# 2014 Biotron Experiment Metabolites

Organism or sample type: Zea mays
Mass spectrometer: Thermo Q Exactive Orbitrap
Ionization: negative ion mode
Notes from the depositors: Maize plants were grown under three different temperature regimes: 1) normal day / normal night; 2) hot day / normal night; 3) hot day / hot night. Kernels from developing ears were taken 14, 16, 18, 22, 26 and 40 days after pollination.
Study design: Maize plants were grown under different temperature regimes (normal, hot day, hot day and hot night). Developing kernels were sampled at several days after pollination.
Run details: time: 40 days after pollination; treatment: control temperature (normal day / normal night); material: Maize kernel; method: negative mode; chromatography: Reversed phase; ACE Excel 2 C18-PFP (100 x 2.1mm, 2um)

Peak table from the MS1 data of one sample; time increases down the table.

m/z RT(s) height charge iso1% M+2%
83.024 408 1.6e5 - - -
248.909 408 7.3e4 - - -
141.031 408 5.0e4 - - -
137.035 408 3.5e4 - - -
116.035 408 3.4e4 - - -
90.994 409 3.4e4 - - -
111.009 411 1.5e5 1 6 -
255.012 411 8.1e4 - - -
187.025 411 5.7e4 - - -
258.916 412 2.3e5 - - -
220.965 412 3.7e4 - - -
146.961 412 1.6e5 - - -
254.926 412 1.2e5 - - -
129.056 413 7.8e4 - - -
124.983 413 4.6e4 - - -
90.993 413 3.0e4 - - -
96.960 413 2.0e5 - - -
234.912 413 3.9e4 - - -
113.017 414 3.5e4 - - -
226.927 415 9.7e4 - - -
516.133 415 7.0e4 1 25 -
112.954 415 3.4e4 - - -
448.145 415 1.5e5 1 22 -
127.015 415 1.1e5 - - -
347.095 415 9.7e4 1 16 -
294.915 415 3.2e4 - - -
415.083 415 3.1e4 - - -
112.953 416 3.6e4 - - -
113.016 416 3.4e4 - - -
311.081 417 1.4e5 1 13 -
379.068 417 4.0e4 - - -
655.209 418 9.8e4 1 29 8
113.018 418 3.7e4 - - -
232.944 419 2.0e5 - - -
380.155 419 1.5e5 1 19 -
96.960 419 2.1e5 - - -
112.954 419 3.4e4 - - -
257.114 420 4.3e4 - - -
233.103 420 3.2e4 - - -
531.192 420 5.0e4 - - -
